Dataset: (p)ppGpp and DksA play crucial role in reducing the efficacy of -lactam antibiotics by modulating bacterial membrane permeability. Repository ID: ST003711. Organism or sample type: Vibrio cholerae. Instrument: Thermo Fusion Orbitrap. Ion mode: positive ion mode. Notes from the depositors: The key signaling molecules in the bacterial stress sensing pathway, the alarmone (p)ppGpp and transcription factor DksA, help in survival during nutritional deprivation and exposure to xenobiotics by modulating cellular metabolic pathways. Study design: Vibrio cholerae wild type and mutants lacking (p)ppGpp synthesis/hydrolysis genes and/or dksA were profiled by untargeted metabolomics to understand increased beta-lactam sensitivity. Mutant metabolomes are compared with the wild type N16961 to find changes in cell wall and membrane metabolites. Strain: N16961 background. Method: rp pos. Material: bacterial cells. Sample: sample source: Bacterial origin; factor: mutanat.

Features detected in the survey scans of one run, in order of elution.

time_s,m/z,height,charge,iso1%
746,149.9974,1.4e4,-,-
746,139.0546,8.8e3,-,-
746,100.1122,6.2e3,-,-
746,306.2429,5.3e3,-,-
746,117.1023,5.0e3,-,-
746,181.0836,4.9e3,-,-
746,144.1020,4.3e3,-,-
746,131.1180,3.5e3,-,-
747,165.0910,8.6e3,-,-
747,175.1329,6.3e3,-,-
747,171.1015,5.8e3,-,-
747,100.0758,5.1e3,-,-
747,175.9885,4.9e3,-,-
747,355.2821,4.7e3,-,-
747,293.2880,3.3e3,-,-
747,167.0682,3.3e3,-,-
747,231.1591,3.2e3,-,-
749,128.1071,5.0e3,-,-
749,160.0969,3.5e3,-,-
751,116.0166,5.2e3,-,-
751,81.0172,3.4e3,-,-
753,217.0319,1.4e4,-,-
753,187.0013,4.6e3,-,-
753,229.1429,3.7e3,-,-
753,233.0768,3.4e3,-,-
754,173.9615,4.1e3,-,-
754,137.0598,3.8e3,-,-
754,141.0659,3.4e3,-,-
756,167.1066,1.1e4,-,-
756,253.2526,5.4e3,-,-
756,223.0966,3.9e3,-,-
756,151.9746,3.6e3,-,-
756,281.2087,3.0e3,-,-
758,234.9462,6.3e3,-,-
758,469.0990,6.0e3,-,-
758,235.1905,4.5e3,-,-
758,594.1584,4.4e3,-,-
758,295.0093,4.3e3,-,-
758,292.2200,3.8e3,-,-
758,297.2788,3.7e3,-,-
760,196.0029,7.4e3,-,-
760,126.0423,5.6e3,-,-
760,164.9801,5.6e3,-,-
760,289.2375,4.6e3,-,-
760,104.0707,3.7e3,-,-
760,196.9612,3.1e3,-,-
761,107.0285,7.9e3,-,-
761,118.0500,5.1e3,-,-
761,227.1642,4.4e3,-,-
761,164.1363,3.8e3,-,-
761,236.2091,3.6e3,-,-
763,241.2048,6.9e3,-,-
763,247.1121,6.0e3,-,-
763,242.2196,5.4e3,-,-
763,136.0757,4.0e3,-,-
763,199.0214,3.4e3,-,-
763,76.0395,3.4e3,-,-
765,135.0233,2.2e4,-,-
765,392.2878,4.8e3,-,-
765,268.9217,4.6e3,-,-
765,195.1013,4.5e3,-,-
765,267.2319,3.6e3,-,-
765,332.2797,3.5e3,-,-
765,122.0894,3.2e3,-,-
767,167.1066,1.3e4,-,-
767,316.1332,5.1e3,-,-
767,163.1118,4.3e3,-,-
767,387.0964,4.3e3,-,-
767,225.1478,3.2e3,-,-
767,197.1165,3.2e3,-,-
769,213.0006,8.8e3,-,-
769,129.0542,5.3e3,-,-
769,231.0112,4.5e3,-,-
769,163.1482,4.1e3,-,-
769,250.2013,4.0e3,-,-
769,252.1888,3.7e3,-,-
769,279.2724,3.3e3,-,-
769,352.9160,3.3e3,-,-
770,171.1016,7.0e3,-,-
770,274.9387,4.6e3,-,-
770,115.0389,4.1e3,-,-
770,251.2370,4.1e3,-,-
772,165.0910,1.5e4,-,-
772,241.2048,5.9e3,-,-
772,151.9746,3.5e3,-,-
772,177.1275,3.3e3,-,-
772,199.9845,3.1e3,-,-
772,303.2017,3.0e3,-,-
774,191.1795,5.5e3,-,-
774,220.1778,4.3e3,-,-
774,160.0969,3.9e3,-,-
774,168.0165,3.4e3,-,-
774,83.0493,3.1e3,-,-
776,169.0859,4.7e3,-,-
776,270.2509,4.2e3,-,-
776,179.1063,3.6e3,-,-
777,189.1638,3.7e3,-,-
777,229.1432,3.6e3,-,-
777,175.1482,3.2e3,-,-
779,129.0542,5.3e3,-,-
779,298.0862,4.6e3,-,-
781,201.1122,3.8e3,-,-
781,175.0358,2.9e3,-,-
781,175.1112,2.9e3,-,-
783,229.1799,5.7e3,-,-
783,280.0968,4.5e3,-,-
783,104.0343,4.1e3,-,-
784,235.1905,4.6e3,-,-
784,199.9846,3.7e3,-,-
786,255.1956,5.4e3,-,-
786,241.2047,5.0e3,-,-
786,225.1481,4.8e3,-,-
786,131.9505,3.7e3,-,-
786,173.0801,3.6e3,-,-
786,207.2108,3.4e3,-,-
788,352.2825,4.2e3,-,-
788,112.0758,3.7e3,-,-
790,464.1311,4.1e3,-,-
790,321.3195,3.7e3,-,-
790,158.0812,3.5e3,-,-
790,104.0707,3.2e3,-,-
792,262.9831,5.3e3,-,-
792,155.0703,5.3e3,-,-
792,205.1224,5.2e3,-,-
792,152.9692,4.1e3,-,-
793,270.2509,4.9e3,-,-
793,236.2090,4.8e3,-,-
793,237.1460,4.1e3,-,-
793,203.1278,3.3e3,-,-
793,617.1969,3.0e3,-,-
793,239.0762,3.0e3,-,-
795,239.0950,4.1e3,-,-
795,252.1887,3.8e3,-,-
795,373.0807,3.7e3,-,-
795,345.2219,2.9e3,-,-
797,153.0071,4.8e3,-,-
797,392.2878,4.6e3,-,-
797,159.1128,4.2e3,-,-
797,251.2007,4.2e3,-,-
797,225.1483,3.6e3,-,-
797,305.2517,3.4e3,-,-
797,306.2429,3.3e3,-,-
799,137.0597,4.7e3,-,-
799,173.0799,4.5e3,-,-
799,214.1883,3.3e3,-,-
799,160.0969,3.3e3,-,-
799,241.2526,3.1e3,-,-
801,115.0389,6.3e3,-,-
801,122.0894,4.4e3,-,-
801,213.9591,4.3e3,-,-
802,148.9758,2.2e4,-,-
802,129.0659,3.5e3,-,-
802,149.0449,3.1e3,-,-
804,129.0546,5.5e3,-,-
804,257.2112,4.6e3,-,-
804,225.1482,4.0e3,-,-
808,97.0286,2.9e3,-,-
810,148.9757,2.3e4,-,-
810,272.2666,4.1e3,-,-
810,175.0359,3.6e3,-,-
810,223.0965,3.4e3,-,-
810,81.0530,3.2e3,-,-
811,175.1112,4.3e3,-,-
813,266.9780,5.9e3,-,-
813,95.0605,3.4e3,-,-
813,166.9865,3.1e3,-,-
815,223.1602,4.3e3,-,-
817,143.9969,5.0e3,-,-
817,74.0683,4.1e3,-,-
817,203.1278,3.7e3,-,-
817,175.1482,3.6e3,-,-
817,537.0990,2.7e3,-,-
818,115.0385,5.9e3,-,-
818,201.1849,3.9e3,-,-
820,305.2517,4.7e3,-,-
820,112.0758,3.3e3,-,-
820,465.1276,3.2e3,-,-
820,265.1800,3.0e3,-,-
820,431.0682,3.0e3,-,-
822,165.0910,3.0e4,-,-
822,189.1638,3.8e3,-,-
822,197.1172,3.3e3,-,-
822,219.2108,3.2e3,-,-
822,181.0844,2.8e3,-,-
824,115.0388,4.4e3,-,-
824,145.0860,4.2e3,-,-
824,128.1071,4.0e3,-,-
824,177.0070,4.0e3,-,-
824,257.2111,3.8e3,-,-
824,267.2320,3.6e3,-,-
824,118.0945,3.6e3,-,-
824,189.1121,3.5e3,-,-
825,104.0788,3.8e3,-,-
825,143.0816,2.9e3,-,-
827,243.1955,4.3e3,-,-
827,177.1274,3.6e3,-,-
829,155.1342,3.5e3,-,-
